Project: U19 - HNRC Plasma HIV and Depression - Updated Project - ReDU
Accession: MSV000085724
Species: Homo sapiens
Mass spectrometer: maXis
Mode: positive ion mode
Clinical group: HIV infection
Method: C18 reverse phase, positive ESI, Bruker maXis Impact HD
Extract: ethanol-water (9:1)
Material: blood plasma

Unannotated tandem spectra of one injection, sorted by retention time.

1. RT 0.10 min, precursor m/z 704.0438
[602.022,141]|[622.018,56]|[644.009,999]|[645.018,73]

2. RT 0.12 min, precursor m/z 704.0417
[582.019,41]|[602.022,128]|[644.009,999]|[645.008,40]

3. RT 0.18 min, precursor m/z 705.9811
[84.962,52]|[232.931,115]|[504.831,49]|[540.014,70]|[582.012,244]|[602.024,920]|[603.032,71]|[622.028,264]|[639.974,50]|[644.013,603]|[645.016,125]|[669.990,61]|[685.976,86]|[688.017,63]|[690.006,111]|[705.985,999]

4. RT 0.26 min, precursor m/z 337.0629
[132.003,608]|[138.052,133]|[145.985,53]|[146.020,441]|[160.036,140]|[162.051,58]|[164.032,73]|[175.045,305]|[178.009,369]|[189.061,58]|[190.010,51]|[203.078,374]|[204.024,790]|[217.056,116]|[221.020,111]|[221.054,92]|[233.050,243]|[235.071,74]|[247.067,93]|[261.045,137]|[279.057,672]|[337.062,999]

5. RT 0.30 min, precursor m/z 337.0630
[132.005,44]|[141.041,115]|[169.036,999]|[170.037,104]|[175.120,41]|[204.025,57]|[261.015,76]|[279.055,44]|[337.059,43]

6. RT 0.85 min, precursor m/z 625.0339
[477.990,44]|[540.007,126]|[622.029,999]|[623.031,204]

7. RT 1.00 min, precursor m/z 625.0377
[477.990,44]|[540.007,111]|[622.029,999]|[623.032,194]

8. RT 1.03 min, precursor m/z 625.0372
[477.991,42]|[540.006,122]|[622.029,999]|[623.032,200]

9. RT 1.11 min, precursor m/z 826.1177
[188.072,343]|[189.074,48]|[205.098,117]|[622.030,999]|[623.031,131]

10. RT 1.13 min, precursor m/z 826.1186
[188.071,390]|[189.074,62]|[205.098,133]|[622.030,999]|[623.030,173]

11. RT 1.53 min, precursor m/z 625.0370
[477.991,43]|[540.007,125]|[622.029,999]|[623.032,185]

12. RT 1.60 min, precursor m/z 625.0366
[477.990,44]|[540.007,117]|[622.029,999]|[623.032,199]

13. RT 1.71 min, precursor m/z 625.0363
[477.990,45]|[540.006,119]|[622.029,999]|[623.032,190]

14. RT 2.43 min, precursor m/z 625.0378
[477.989,51]|[540.006,123]|[558.017,41]|[622.029,999]|[623.032,180]

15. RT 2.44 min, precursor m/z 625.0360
[477.990,51]|[540.007,124]|[558.018,40]|[622.028,999]|[623.031,181]

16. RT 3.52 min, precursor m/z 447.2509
[84.045,44]|[86.095,135]|[101.071,122]|[102.054,43]|[142.125,124]|[185.091,57]|[187.144,999]|[189.123,53]|[199.109,112]|[213.087,54]|[215.139,69]|[225.175,50]|[226.118,50]|[227.105,115]|[251.114,68]|[269.122,67]|[286.167,60]|[328.200,52]|[345.227,118]|[355.209,93]|[366.178,198]|[383.206,118]

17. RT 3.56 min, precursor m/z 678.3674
[86.096,43]|[101.071,55]|[173.129,999]|[174.133,90]|[175.120,127]|[183.151,49]|[201.125,317]|[240.134,111]|[258.146,189]|[304.162,59]|[327.167,119]|[329.180,61]|[339.207,53]|[341.182,50]|[345.177,71]|[422.241,45]|[430.264,47]|[432.222,56]|[440.250,75]|[625.327,67]|[642.356,327]|[643.357,107]

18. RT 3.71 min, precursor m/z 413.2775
[70.064,124]|[86.096,116]|[141.104,84]|[157.133,113]|[169.100,87]|[183.152,50]|[185.130,62]|[229.156,999]|[230.159,145]|[300.196,42]

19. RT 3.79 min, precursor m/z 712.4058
[112.086,51]|[175.120,67]|[183.153,61]|[211.143,49]|[283.179,57]|[288.202,58]|[357.729,64]|[459.281,46]|[620.339,118]|[620.841,135]|[621.833,50]|[655.851,64]|[703.907,58]|[712.402,999]

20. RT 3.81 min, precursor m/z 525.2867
[70.064,40]|[86.097,49]|[387.202,38]|[392.231,56]|[525.290,999]

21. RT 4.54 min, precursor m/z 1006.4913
[86.095,162]|[110.071,199]|[235.117,95]|[263.140,759]|[264.147,127]|[310.139,104]|[367.236,304]|[395.232,281]|[418.211,109]|[464.211,204]|[549.310,186]|[563.278,104]|[677.809,98]|[731.842,324]|[732.346,130]|[732.831,144]|[760.349,99]|[808.873,610]|[809.380,630]|[809.879,242]|[875.422,104]|[1006.492,999]

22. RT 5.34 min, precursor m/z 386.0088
[184.075,98]|[217.029,82]|[218.039,108]|[220.036,67]|[229.111,76]|[238.052,41]|[248.010,63]|[252.062,133]|[253.073,111]|[260.009,107]|[268.034,91]|[286.025,218]|[287.034,121]|[288.040,999]|[289.041,163]|[290.035,349]|[291.038,47]|[293.081,41]|[368.003,40]

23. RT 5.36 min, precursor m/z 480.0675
[304.036,999]|[305.038,137]|[306.033,305]

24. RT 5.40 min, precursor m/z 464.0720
[113.023,74]|[288.041,999]|[289.044,136]|[290.037,312]

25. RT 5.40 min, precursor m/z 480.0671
[304.036,999]|[305.040,252]|[306.034,519]|[307.038,74]

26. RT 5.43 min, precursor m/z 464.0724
[85.030,51]|[113.023,103]|[288.042,999]|[289.044,163]|[290.037,399]

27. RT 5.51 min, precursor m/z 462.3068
[170.191,40]|[212.202,54]|[226.254,484]|[227.258,115]|[268.264,999]|[269.270,197]

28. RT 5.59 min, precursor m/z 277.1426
[105.070,47]|[119.088,46]|[173.051,88]|[201.047,999]|[202.052,76]|[219.057,529]

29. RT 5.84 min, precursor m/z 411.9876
[183.069,270]|[184.076,999]|[201.040,195]|[217.028,392]|[218.039,666]|[219.046,433]|[220.036,224]|[232.056,210]|[236.012,220]|[238.048,370]|[248.010,535]|[250.007,223]|[251.055,213]|[252.064,831]|[253.071,747]|[260.010,422]|[266.019,396]|[268.026,220]|[272.010,228]|[286.025,668]|[287.033,212]|[288.036,592]

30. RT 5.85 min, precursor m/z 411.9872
[183.068,432]|[184.075,774]|[201.041,375]|[217.030,451]|[218.037,601]|[219.043,414]|[220.037,233]|[236.010,209]|[238.044,308]|[248.012,726]|[251.058,309]|[252.062,808]|[253.069,999]|[260.011,359]|[266.020,432]|[268.028,268]|[272.009,238]|[286.024,788]|[287.030,393]|[288.041,527]|[290.038,185]|[294.012,201]

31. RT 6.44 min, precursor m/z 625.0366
[477.990,42]|[540.007,108]|[622.029,999]|[623.032,187]

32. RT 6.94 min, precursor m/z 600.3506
[106.064,131]|[122.060,594]|[134.060,95]|[140.071,187]|[152.070,364]|[170.081,222]|[188.092,899]|[189.094,131]|[206.103,119]|[220.036,385]|[221.040,98]|[250.048,63]|[276.065,388]|[277.067,95]|[498.293,56]|[500.308,67]|[516.310,999]|[517.320,244]|[518.316,167]|[528.303,93]|[546.322,199]|[558.025,60]

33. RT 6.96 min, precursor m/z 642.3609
[122.058,41]|[140.070,64]|[152.070,98]|[188.093,359]|[220.037,75]|[250.049,60]|[294.075,148]|[339.291,999]|[340.298,145]|[341.299,65]|[351.196,49]|[421.206,42]|[524.272,55]|[540.309,162]|[541.306,64]|[558.319,356]|[559.321,102]|[570.312,43]|[588.333,51]|[606.344,91]

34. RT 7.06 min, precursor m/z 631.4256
[317.180,370]|[318.182,79]|[335.190,999]|[336.194,196]|[353.201,917]|[354.204,179]

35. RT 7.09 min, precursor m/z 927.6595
[317.179,304]|[318.183,57]|[335.190,999]|[336.194,179]|[341.207,50]|[353.201,880]|[354.204,186]|[371.212,148]|[595.403,498]|[596.407,208]|[613.414,225]|[614.418,104]|[631.423,239]|[632.428,89]

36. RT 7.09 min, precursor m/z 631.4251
[317.180,333]|[318.183,72]|[335.190,999]|[336.194,181]|[353.201,818]|[354.203,148]

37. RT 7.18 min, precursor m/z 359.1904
[105.001,73]|[105.068,56]|[123.010,56]|[135.118,53]|[159.037,61]|[165.025,95]|[183.031,101]|[201.043,87]|[205.095,49]|[207.028,55]|[215.054,53]|[219.055,52]|[223.064,57]|[225.081,63]|[235.070,58]|[241.077,155]|[243.087,57]|[275.129,56]|[281.156,55]|[341.180,999]|[342.179,220]|[359.188,936]

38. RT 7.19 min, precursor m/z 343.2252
[93.070,999]|[105.071,318]|[107.085,397]|[130.071,435]|[132.082,337]|[133.028,382]|[133.103,477]|[134.096,333]|[143.088,549]|[146.095,628]|[147.114,348]|[162.091,428]|[164.104,371]|[173.129,371]|[174.091,601]|[175.076,348]|[192.103,776]|[223.066,344]|[298.256,571]|[303.226,314]|[326.246,988]|[341.181,333]

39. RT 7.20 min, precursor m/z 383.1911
[97.967,102]|[105.002,47]|[112.988,54]|[152.014,77]|[153.022,53]|[187.025,58]|[191.038,76]|[209.048,179]|[211.066,90]|[217.049,68]|[227.058,217]|[228.066,48]|[231.069,107]|[236.069,69]|[249.080,113]|[295.100,80]|[299.096,67]|[313.112,54]|[365.180,999]|[366.183,301]|[367.192,92]|[383.188,390]

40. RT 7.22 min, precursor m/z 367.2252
[91.054,539]|[105.069,453]|[131.087,420]|[132.076,636]|[143.084,280]|[144.081,280]|[145.100,403]|[146.097,906]|[147.103,253]|[149.101,333]|[158.097,273]|[169.106,286]|[183.118,426]|[186.125,350]|[205.112,320]|[327.236,350]|[365.141,256]|[365.211,486]|[367.223,999]

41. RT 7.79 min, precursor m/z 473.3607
[81.069,999]|[91.057,414]|[95.083,696]|[105.069,787]|[109.101,832]|[119.086,484]|[131.088,454]|[143.088,777]|[161.133,595]|[175.149,540]|[185.135,756]|[191.183,520]|[217.162,454]|[231.212,514]|[241.201,540]|[329.246,414]|[341.250,534]|[343.261,489]|[377.267,575]|[424.300,429]|[437.343,514]|[471.298,414]

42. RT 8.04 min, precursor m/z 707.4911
[707.491,999]

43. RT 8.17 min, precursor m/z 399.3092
[161.100,32]|[175.015,46]|[287.124,34]|[311.294,35]|[341.178,121]|[399.309,999]

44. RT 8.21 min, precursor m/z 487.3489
[221.164,412]|[263.241,454]|[277.177,379]|[485.109,440]|[485.315,999]

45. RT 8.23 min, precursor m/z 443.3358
[123.085,42]|[133.100,49]|[176.993,71]|[261.129,44]|[389.339,111]|[390.343,42]|[441.238,66]|[443.335,999]

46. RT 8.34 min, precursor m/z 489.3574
[125.098,44]|[131.086,49]|[135.118,49]|[137.096,46]|[145.101,49]|[317.253,45]|[339.771,72]|[487.340,167]|[489.355,999]

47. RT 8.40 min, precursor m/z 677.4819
[81.069,32]|[175.147,30]|[231.141,29]|[313.203,65]|[329.251,50]|[331.219,164]|[350.260,311]|[350.756,64]|[351.226,237]|[353.266,538]|[354.277,55]|[367.197,150]|[368.207,57]|[369.223,65]|[373.210,62]|[387.252,36]|[675.423,33]|[677.482,999]

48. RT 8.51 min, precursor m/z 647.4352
[343.196,999]|[344.200,258]|[345.192,50]|[345.244,57]|[353.267,49]|[361.206,427]|[362.213,81]

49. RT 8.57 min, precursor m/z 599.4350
[319.195,347]|[320.201,68]|[337.205,999]|[338.210,257]|[355.215,109]

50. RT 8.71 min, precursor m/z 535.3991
[81.069,55]|[97.098,48]|[107.085,55]|[123.121,52]|[175.147,45]|[201.163,44]|[219.135,49]|[339.251,999]|[340.256,232]|[374.275,40]|[421.235,50]|[533.386,141]|[535.397,256]

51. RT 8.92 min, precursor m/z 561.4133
[339.251,78]|[559.132,944]|[559.401,147]|[561.415,999]

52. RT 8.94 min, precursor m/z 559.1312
[181.085,24]|[207.034,22]|[208.036,20]|[223.067,31]|[224.066,23]|[225.047,47]|[226.044,27]|[227.042,28]|[281.175,89]|[283.057,20]|[286.012,20]|[300.063,25]|[301.060,57]|[302.062,32]|[339.250,52]|[356.070,37]|[357.069,74]|[358.071,24]|[373.090,19]|[556.381,21]|[557.382,63]|[559.130,999]

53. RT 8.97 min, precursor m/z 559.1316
[82.946,50]|[147.007,50]|[223.065,50]|[237.122,46]|[277.142,48]|[281.180,102]|[301.060,53]|[339.251,55]|[356.072,113]|[357.074,121]|[361.235,170]|[373.097,51]|[543.399,58]|[557.400,96]|[557.456,138]|[559.133,999]

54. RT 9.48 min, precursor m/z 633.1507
[167.053,15]|[223.068,37]|[224.067,27]|[225.062,28]|[278.224,15]|[285.013,47]|[286.015,40]|[287.008,22]|[297.083,17]|[299.062,44]|[300.065,15]|[301.058,38]|[355.071,66]|[356.071,40]|[357.068,139]|[358.071,33]|[361.027,34]|[372.103,16]|[373.099,42]|[375.084,15]|[631.445,21]|[633.150,999]

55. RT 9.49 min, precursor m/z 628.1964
[73.046,95]|[149.045,84]|[223.064,537]|[224.067,89]|[225.044,233]|[267.001,144]|[281.054,111]|[285.010,269]|[286.012,58]|[297.084,66]|[299.062,391]|[300.064,119]|[341.019,93]|[355.070,999]|[356.072,368]|[357.069,269]|[359.033,255]|[360.032,61]|[371.104,218]|[372.104,74]|[373.087,60]|[429.090,92]

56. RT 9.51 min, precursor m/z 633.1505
[73.047,19]|[223.066,75]|[224.064,20]|[225.045,25]|[225.065,31]|[283.055,28]|[285.012,55]|[286.014,23]|[287.007,47]|[288.007,30]|[299.062,36]|[300.062,21]|[301.062,46]|[355.072,59]|[356.069,53]|[357.069,154]|[358.071,36]|[359.056,24]|[360.030,33]|[361.025,38]|[373.100,35]|[633.150,999]

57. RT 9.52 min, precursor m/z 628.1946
[207.033,71]|[223.064,453]|[224.065,87]|[225.044,234]|[267.001,105]|[281.052,105]|[285.011,322]|[286.014,99]|[297.082,77]|[299.062,445]|[300.061,99]|[301.059,76]|[341.022,86]|[355.071,999]|[356.071,400]|[357.068,195]|[358.071,71]|[359.029,277]|[361.026,77]|[371.104,144]|[373.086,65]|[429.093,107]

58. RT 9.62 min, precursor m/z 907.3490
[284.811,8]|[515.198,11]|[651.383,10]|[887.368,12]|[907.349,999]

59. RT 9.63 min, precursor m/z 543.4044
[261.144,112]|[263.163,49]|[543.401,999]

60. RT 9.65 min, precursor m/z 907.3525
[907.263,39]|[907.352,999]

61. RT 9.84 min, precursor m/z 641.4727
[137.060,46]|[359.216,51]|[361.233,999]|[362.234,150]|[639.458,138]|[641.475,346]

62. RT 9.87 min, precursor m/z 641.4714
[359.219,93]|[361.235,999]|[362.241,110]|[586.261,54]|[639.451,114]|[641.473,458]

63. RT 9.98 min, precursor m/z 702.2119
[223.064,368]|[224.065,88]|[225.042,182]|[267.001,78]|[281.053,124]|[285.010,287]|[286.013,86]|[297.079,112]|[299.062,333]|[300.066,95]|[301.060,88]|[341.019,160]|[355.070,999]|[356.071,308]|[357.068,211]|[359.029,379]|[360.031,117]|[371.101,293]|[372.102,131]|[429.088,273]|[431.090,75]|[445.118,106]
